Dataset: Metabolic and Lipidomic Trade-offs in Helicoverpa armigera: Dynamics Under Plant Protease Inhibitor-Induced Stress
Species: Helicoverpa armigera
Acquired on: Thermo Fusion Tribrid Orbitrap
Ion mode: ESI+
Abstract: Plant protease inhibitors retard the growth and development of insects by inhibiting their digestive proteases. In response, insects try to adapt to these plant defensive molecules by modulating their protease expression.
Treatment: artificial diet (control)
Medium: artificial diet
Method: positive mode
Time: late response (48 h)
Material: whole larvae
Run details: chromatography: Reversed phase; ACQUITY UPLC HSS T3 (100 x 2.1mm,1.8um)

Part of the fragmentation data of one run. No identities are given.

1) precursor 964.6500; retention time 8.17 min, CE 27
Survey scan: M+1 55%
86.096 5
124.999 4
184.072 100

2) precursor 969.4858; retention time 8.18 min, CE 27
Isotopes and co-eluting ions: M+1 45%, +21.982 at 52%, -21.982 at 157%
198.973 16
278.938 46
296.948 21
337.270 93
448.511 12
461.201 30
615.203 40
633.213 100
691.401 13
801.477 16

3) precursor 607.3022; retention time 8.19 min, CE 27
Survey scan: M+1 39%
142.938 15
164.919 100

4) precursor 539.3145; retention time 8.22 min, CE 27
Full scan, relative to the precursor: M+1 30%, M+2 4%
142.938 100

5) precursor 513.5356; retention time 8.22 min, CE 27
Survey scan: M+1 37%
256.261 100
284.292 100
513.532 31

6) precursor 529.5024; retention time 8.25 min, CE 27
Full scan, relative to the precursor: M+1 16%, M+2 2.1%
255.230 5
256.233 3
272.256 6
273.260 6
283.261 4
284.264 5
300.287 4
301.291 6
467.462 2
529.498 100

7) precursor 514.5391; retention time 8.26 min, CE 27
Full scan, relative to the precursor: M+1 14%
256.261 95
257.265 90
284.293 85
285.296 100
514.535 63

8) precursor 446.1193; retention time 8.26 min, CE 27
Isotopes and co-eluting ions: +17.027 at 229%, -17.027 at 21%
91.057 30
149.044 19
150.043 7
167.054 20
225.040 8
325.984 7
342.017 18
343.995 9
359.026 38
360.026 100

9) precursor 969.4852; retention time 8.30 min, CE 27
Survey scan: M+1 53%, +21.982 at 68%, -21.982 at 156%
198.974 17
278.938 68
296.950 42
337.272 85
461.202 33
479.211 19
615.205 53
633.213 100
850.584 15
969.475 27

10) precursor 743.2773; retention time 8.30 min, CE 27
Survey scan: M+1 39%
142.937 8
164.919 80
232.906 100
300.893 12
318.750 5
406.926 7
407.078 5
447.229 5
466.744 5
577.420 5

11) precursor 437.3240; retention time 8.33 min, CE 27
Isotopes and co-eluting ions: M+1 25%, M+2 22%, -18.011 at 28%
96.921 2
149.022 2
164.919 2
216.921 2
232.906 3
377.385 8
385.216 2
405.328 2
408.169 2
437.320 100

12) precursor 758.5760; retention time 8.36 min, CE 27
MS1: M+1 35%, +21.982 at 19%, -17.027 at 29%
184.072 100
261.219 6
279.230 39

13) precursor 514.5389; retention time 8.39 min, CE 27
228.230 14
229.234 6
245.185 6
256.261 95
257.265 93
284.292 80
285.296 100
312.324 9
313.327 15
514.534 76

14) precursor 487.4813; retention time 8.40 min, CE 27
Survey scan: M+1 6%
255.230 3
256.233 10
256.261 6
257.236 11
257.265 14
258.239 5
258.268 11
259.271 5
275.275 1
487.478 100

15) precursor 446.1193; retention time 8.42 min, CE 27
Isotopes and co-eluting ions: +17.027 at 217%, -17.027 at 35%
91.057 28
149.044 15
167.054 19
168.054 7
225.041 8
341.015 7
342.015 14
343.995 9
359.026 34
360.026 100

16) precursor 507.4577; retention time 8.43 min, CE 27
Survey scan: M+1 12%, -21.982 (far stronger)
81.967 2
113.026 2
207.100 7
208.103 5
228.231 3
229.233 2
256.262 24
257.265 33
262.791 2
507.454 100

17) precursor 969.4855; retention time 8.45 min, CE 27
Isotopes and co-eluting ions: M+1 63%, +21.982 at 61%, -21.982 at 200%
145.124 12
184.072 16
278.938 85
296.949 37
337.271 93
406.450 13
461.203 28
615.203 45
633.213 100
746.311 12

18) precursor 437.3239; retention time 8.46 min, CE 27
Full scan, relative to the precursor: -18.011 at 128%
118.111 4
132.829 4
137.131 4
164.919 6
232.907 5
255.863 5
268.994 5
281.307 4
377.388 9
437.320 100

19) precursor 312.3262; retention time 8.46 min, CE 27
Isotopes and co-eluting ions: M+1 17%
89.059 1
102.090 1
133.085 1
148.835 1
148.846 1
209.115 1
210.119 1
238.114 1
239.147 1
312.324 100

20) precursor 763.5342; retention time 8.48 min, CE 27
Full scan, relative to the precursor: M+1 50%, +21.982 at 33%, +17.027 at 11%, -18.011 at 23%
84.835 3
84.839 1
184.072 1
337.233 1
763.527 100

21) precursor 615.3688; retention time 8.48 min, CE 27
91.054 5
133.100 71
147.079 12
195.098 28
235.129 7
333.201 14
335.217 100
597.446 4

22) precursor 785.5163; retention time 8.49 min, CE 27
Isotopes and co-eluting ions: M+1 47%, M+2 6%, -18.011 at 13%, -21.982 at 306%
184.072 79
185.076 10
503.256 12
785.509 100

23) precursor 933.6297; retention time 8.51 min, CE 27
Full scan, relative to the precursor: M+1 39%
259.167 100
260.171 41

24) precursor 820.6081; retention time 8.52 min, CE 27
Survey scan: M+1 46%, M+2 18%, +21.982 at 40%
184.072 100
637.475 13

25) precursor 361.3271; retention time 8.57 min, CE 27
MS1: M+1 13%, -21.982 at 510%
101.933 3
158.088 3
163.799 3
176.819 3
315.738 3
361.324 100

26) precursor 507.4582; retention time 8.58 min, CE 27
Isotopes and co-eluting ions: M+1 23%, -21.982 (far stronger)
202.180 1
207.100 2
228.230 24
229.234 22
256.262 11
257.265 13
406.878 1
507.454 100

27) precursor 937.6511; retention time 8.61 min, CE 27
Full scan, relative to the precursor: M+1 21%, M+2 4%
415.172 45
416.176 100
417.178 77
472.238 66
473.240 71
528.300 70
529.303 94
530.305 58
565.230 49
734.419 40

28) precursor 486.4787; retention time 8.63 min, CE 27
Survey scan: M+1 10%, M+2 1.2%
228.230 8
229.234 11
230.237 5
256.233 4
257.265 5
258.268 3
283.261 4
284.264 9
285.267 7
486.475 100

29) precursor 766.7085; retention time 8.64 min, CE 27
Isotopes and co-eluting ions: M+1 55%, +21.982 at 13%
429.369 100
654.334 4

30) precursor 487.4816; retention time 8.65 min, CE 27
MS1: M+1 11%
228.230 5
229.234 9
230.237 6
256.233 3
257.264 4
258.268 3
284.264 6
285.267 8
286.270 4
487.478 100

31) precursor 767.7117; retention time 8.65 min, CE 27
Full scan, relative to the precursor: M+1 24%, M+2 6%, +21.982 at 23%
429.369 80
430.373 100
655.339 7
712.384 10

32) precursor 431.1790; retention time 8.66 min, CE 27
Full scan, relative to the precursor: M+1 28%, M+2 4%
431.106 1
431.176 100
431.230 1
431.245 1

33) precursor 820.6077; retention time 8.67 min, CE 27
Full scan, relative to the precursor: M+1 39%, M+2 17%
184.072 100
637.475 22
761.466 7
820.602 4

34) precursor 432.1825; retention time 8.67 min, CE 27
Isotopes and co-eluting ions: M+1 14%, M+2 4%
432.110 1
432.123 1
432.179 100
432.249 1

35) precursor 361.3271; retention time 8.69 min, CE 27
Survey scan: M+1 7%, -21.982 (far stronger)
119.007 5
124.873 5
137.877 5
173.819 5
182.839 5
361.324 100

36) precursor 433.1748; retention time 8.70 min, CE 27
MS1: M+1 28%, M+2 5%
433.176 100

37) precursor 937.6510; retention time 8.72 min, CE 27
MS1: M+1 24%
415.172 57
416.175 87
417.178 91
472.237 72
473.241 82
528.300 71
529.303 100
530.305 39
565.231 42
734.422 47

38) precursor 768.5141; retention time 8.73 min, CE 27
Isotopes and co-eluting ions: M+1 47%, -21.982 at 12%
430.373 5
431.175 100

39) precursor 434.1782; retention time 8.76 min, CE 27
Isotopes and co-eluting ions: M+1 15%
81.069 1
95.085 1
109.101 2
121.100 1
147.116 1
388.352 1
434.176 100

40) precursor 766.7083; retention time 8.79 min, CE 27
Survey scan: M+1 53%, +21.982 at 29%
429.369 100
654.336 14
693.373 5
711.382 13

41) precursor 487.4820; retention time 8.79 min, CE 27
200.199 5
201.203 10
202.206 4
206.189 5
207.192 4
229.234 4
312.295 4
313.298 7
314.302 5
487.478 100

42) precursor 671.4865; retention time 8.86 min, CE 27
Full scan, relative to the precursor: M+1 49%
109.100 2
148.827 2
148.838 2
148.848 3
148.859 2
184.072 11
335.217 16
357.197 3
391.241 6
671.481 100

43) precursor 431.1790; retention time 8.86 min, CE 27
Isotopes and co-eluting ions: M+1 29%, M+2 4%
431.106 1
431.176 100
431.245 1

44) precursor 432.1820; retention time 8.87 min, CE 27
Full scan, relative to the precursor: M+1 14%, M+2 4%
432.110 1
432.123 1
432.179 100
432.248 1

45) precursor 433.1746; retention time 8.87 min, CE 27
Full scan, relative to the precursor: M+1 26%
433.176 100

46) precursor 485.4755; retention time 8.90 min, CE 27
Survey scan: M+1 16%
200.199 12
201.203 7
228.231 6
229.234 5
256.262 4
257.265 4
284.264 6
311.292 6
312.296 11
485.472 100

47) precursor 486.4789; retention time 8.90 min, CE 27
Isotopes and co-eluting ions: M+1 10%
200.199 7
201.203 8
228.231 3
229.234 5
257.265 3
284.265 4
285.267 3
312.295 7
313.298 7
486.475 100

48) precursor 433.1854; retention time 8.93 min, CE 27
433.177 100

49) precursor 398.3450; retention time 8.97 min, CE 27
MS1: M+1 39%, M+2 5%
95.085 3
109.100 3
149.022 3
381.370 67
382.311 12
398.342 100

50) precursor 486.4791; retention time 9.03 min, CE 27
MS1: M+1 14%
200.199 6
201.203 7
228.230 5
229.234 5
257.265 5
284.264 5
285.267 4
312.295 4
313.298 6
486.475 100

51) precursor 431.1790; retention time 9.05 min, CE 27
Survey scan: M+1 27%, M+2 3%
90.976 1
158.963 1
226.950 1
431.175 100

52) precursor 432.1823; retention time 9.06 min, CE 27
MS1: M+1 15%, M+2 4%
432.110 1
432.178 100
432.248 1

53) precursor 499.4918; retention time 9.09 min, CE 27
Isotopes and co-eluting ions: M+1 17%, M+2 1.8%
158.963 3
226.950 4
242.246 6
243.249 6
256.261 9
257.265 9
269.245 7
270.249 8
284.265 6
499.488 100

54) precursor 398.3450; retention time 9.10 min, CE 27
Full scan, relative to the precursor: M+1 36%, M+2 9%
95.085 4
109.101 2
149.022 4
381.370 50
382.311 12
398.342 100

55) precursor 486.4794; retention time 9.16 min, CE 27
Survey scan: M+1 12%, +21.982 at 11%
200.200 5
201.203 6
229.234 5
230.236 3
257.265 4
284.264 5
285.267 4
312.295 6
313.299 5
486.475 100

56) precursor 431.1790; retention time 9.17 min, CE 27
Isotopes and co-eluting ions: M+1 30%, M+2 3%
90.976 2
158.963 3
165.090 1
226.950 1
413.375 1
431.175 100

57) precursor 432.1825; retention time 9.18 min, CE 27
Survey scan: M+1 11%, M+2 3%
89.059 1
165.090 1
414.378 1
432.179 100

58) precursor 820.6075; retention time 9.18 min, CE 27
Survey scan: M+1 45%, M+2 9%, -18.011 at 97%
184.072 100

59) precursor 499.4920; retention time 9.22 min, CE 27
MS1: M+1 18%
158.963 6
226.950 5
242.246 5
243.249 6
256.262 5
257.265 6
270.249 5
283.262 5
284.264 5
499.488 100

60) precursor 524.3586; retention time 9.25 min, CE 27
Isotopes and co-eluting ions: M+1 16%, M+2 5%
126.026 47
142.012 34
184.073 100
223.167 50
224.172 48
241.879 41
357.712 41
393.712 42
407.343 49
524.357 46

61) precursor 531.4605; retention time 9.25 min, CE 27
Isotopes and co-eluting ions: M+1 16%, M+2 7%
76.892 71
76.963 73
95.085 86
125.069 77
149.132 100
171.071 92
248.794 70
369.318 79
406.448 81
496.405 95

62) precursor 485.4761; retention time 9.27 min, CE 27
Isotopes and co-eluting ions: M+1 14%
200.199 9
201.203 6
228.230 7
229.234 5
256.261 5
257.265 6
283.261 4
284.264 7
312.296 8
485.472 100

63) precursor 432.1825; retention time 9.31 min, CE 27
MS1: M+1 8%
89.059 1
90.976 1
133.085 1
158.963 1
376.389 1
407.882 1
414.379 1
418.865 1
419.408 1
432.179 100

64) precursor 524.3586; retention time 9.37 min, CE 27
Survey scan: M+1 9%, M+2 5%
104.106 59
109.100 56
119.085 47
145.099 47
184.072 100
256.261 42
353.212 44
407.426 48
407.466 50
445.146 44

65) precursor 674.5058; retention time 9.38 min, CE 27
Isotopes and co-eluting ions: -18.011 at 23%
184.072 100
185.076 13
335.217 5
336.220 5
674.500 56

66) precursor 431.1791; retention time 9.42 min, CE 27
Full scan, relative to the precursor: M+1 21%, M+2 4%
90.976 6
158.963 9
226.950 6
413.373 1
431.176 100

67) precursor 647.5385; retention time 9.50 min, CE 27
184.072 9
313.271 2
335.217 37
391.242 27
535.357 3
647.534 100

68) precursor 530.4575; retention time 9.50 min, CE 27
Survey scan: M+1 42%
133.100 15
148.825 14
148.835 16
148.846 38
148.856 21
155.106 22
201.823 14
341.303 14
495.404 31
530.451 100

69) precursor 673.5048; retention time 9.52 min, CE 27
184.072 100
673.497 13

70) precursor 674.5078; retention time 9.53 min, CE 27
184.072 100
185.075 15
674.500 16

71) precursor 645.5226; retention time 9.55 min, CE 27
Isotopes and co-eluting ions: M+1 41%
133.084 1
313.271 2
314.275 2
333.201 2
335.218 1
354.270 1
389.227 2
592.498 1
610.506 1
645.517 100

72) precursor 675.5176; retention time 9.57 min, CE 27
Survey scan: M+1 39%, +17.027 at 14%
75.056 3
184.072 49
185.075 15
186.076 6
337.233 10
393.258 6
675.511 100

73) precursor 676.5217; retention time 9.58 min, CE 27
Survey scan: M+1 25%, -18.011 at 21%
184.072 23
185.075 7
186.076 5
187.079 1
337.233 6
338.236 5
393.258 3
394.262 3
676.515 100

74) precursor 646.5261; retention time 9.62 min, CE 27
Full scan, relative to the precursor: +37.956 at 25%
78.930 1
177.142 1
186.168 2
197.025 1
224.912 1
313.272 2
406.345 1
517.018 1
615.546 2
646.521 100

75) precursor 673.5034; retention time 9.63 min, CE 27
184.072 100
673.496 12

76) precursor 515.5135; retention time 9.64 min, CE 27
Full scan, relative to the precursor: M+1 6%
256.262 5
257.265 11
258.268 10
259.271 4
283.261 3
284.264 7
285.267 9
285.296 1
286.270 5
515.509 100

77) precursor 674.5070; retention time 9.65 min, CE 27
184.072 100
185.075 15
674.500 12

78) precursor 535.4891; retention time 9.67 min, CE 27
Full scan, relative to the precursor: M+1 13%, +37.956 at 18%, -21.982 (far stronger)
256.262 33
257.265 33
285.296 2
535.485 100

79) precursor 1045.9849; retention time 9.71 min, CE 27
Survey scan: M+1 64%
256.262 20
534.482 100

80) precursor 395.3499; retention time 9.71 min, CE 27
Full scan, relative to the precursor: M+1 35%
83.085 4
89.059 4
95.085 5
97.101 5
108.095 3
109.100 4
133.085 3
195.121 4
270.715 3
395.347 100

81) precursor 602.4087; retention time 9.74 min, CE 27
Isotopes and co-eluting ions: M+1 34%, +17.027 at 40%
137.059 100
217.015 30
534.481 8

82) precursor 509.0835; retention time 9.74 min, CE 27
342.798 52
449.363 75
469.861 64
490.458 100

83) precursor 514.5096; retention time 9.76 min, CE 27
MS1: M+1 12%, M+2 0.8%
228.231 1
229.234 1
256.262 8
257.265 14
258.268 7
283.261 5
284.265 11
285.268 8
312.296 1
514.507 100

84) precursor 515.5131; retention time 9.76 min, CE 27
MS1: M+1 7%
229.234 1
256.262 5
257.265 10
258.268 9
259.271 4
283.261 2
284.264 7
285.267 9
286.270 5
515.509 100

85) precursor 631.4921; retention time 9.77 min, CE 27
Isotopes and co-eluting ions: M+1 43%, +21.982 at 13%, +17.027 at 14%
249.144 19
349.232 87
631.486 100

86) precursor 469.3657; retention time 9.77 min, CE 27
89.059 2
171.004 8
189.014 15
329.170 48
401.297 4
469.362 100

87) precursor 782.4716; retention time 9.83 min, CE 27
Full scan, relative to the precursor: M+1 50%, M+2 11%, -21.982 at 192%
184.072 100
185.076 20
186.076 7
782.467 9

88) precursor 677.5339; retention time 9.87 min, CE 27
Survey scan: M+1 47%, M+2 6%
184.072 100
185.076 30
186.076 13
339.248 4
677.527 35

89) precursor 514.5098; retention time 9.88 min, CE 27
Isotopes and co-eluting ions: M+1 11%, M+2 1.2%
229.234 3
256.262 7
257.265 11
258.268 6
283.261 4
284.265 9
285.268 6
312.296 2
313.299 2
514.507 100

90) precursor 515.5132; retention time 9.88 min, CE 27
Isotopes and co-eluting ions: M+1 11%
229.234 2
256.262 5
257.265 9
258.268 8
259.271 2
284.264 6
285.267 8
286.270 4
313.298 2
515.510 100

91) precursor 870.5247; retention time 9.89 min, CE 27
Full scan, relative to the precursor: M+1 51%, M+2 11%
86.096 11
146.981 31
597.484 15
619.465 100
743.457 45
802.530 47

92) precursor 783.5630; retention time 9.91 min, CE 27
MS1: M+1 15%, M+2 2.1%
184.072 100
185.076 30
186.076 21

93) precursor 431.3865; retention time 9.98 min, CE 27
151.074 15
165.090 8
167.069 100
177.090 6
179.069 6
193.085 13
203.105 8
207.100 19
221.116 11
431.383 60

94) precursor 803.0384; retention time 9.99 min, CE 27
86.096 17
146.981 58
184.072 45
597.484 18
598.487 4
619.465 100
620.469 24
743.457 24
744.461 7

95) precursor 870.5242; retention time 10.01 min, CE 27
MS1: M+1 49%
86.096 12
146.981 31
597.483 11
619.465 100
743.456 41
802.530 44

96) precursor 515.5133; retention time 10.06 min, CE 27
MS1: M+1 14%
229.234 2
256.261 4
257.265 9
258.268 9
259.270 3
283.261 2
284.264 6
285.267 8
286.270 3
515.509 100

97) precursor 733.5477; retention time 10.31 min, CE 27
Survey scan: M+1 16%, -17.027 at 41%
184.072 100
185.076 31
186.076 25

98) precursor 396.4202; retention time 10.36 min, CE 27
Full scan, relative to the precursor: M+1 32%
228.230 2
396.417 100

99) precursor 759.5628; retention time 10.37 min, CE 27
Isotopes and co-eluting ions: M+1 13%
184.072 100
185.076 32
186.076 22

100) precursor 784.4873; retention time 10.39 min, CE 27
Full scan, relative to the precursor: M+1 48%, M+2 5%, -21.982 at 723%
167.979 5
184.072 100
185.076 6
439.219 7
504.242 7
599.499 7
784.481 60

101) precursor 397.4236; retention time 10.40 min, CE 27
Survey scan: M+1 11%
148.848 1
228.230 1
229.235 1
397.420 100

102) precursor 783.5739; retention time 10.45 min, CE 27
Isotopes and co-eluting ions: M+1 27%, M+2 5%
184.073 100
185.075 13

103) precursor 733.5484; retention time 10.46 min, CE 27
184.072 100
185.075 31
186.076 18

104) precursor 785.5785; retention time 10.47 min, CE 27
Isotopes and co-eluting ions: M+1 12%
184.072 100
185.075 34
186.076 24

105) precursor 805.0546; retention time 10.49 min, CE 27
86.096 15
146.981 60
465.234 5
599.499 20
600.503 4
621.481 100
622.485 23
745.473 26
746.476 8

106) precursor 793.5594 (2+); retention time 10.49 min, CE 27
86.096 6
146.981 11
184.072 100
599.499 5
621.481 31
622.484 4
745.473 21
782.564 11
804.546 24
805.549 5

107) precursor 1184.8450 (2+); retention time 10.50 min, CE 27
86.096 7
146.981 11
184.072 100
621.481 31
622.484 9
745.473 21
746.476 7
782.565 18
804.546 33
805.549 14

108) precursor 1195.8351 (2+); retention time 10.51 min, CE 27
86.096 10
146.981 24
173.502 7
599.499 13
621.481 88
622.484 23
745.473 65
746.476 19
804.546 100
805.549 37

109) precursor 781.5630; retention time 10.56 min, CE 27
184.072 100
185.076 4

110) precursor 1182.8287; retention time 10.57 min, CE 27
86.096 25
146.981 60
595.466 41
599.498 18
621.481 100
622.484 29
719.458 22
745.473 37
778.531 16
804.546 37

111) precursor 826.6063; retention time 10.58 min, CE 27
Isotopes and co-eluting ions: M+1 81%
184.072 100
782.565 7

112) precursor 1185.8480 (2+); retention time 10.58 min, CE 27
146.981 12
184.072 100
621.481 21
622.484 17
745.472 14
746.476 13
782.564 11
783.567 11
804.546 23
805.549 24

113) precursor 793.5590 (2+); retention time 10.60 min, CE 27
86.096 5
146.981 10
184.072 100
599.499 5
621.481 31
622.484 5
745.472 19
782.564 11
804.546 24
805.549 5

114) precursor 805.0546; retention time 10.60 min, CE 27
86.096 16
146.981 61
465.234 4
599.499 20
600.503 5
621.481 100
622.484 23
745.473 27
746.476 7

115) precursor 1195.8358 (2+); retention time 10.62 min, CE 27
86.096 12
146.981 26
173.501 5
599.499 12
621.481 86
622.484 26
745.472 65
746.476 20
804.546 100
805.549 40

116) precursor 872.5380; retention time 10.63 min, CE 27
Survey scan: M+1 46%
86.096 10
146.981 31
575.500 10
599.499 17
621.481 100
745.473 56
804.546 50

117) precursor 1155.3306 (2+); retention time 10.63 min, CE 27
146.981 25
173.498 30
540.471 56
621.481 67
664.463 100
665.470 27
723.536 87
745.473 47
804.546 82
805.551 31

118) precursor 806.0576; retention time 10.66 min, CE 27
86.096 16
146.981 62
184.072 22
600.503 20
621.481 17
622.484 100
623.488 14
746.476 28
747.479 5
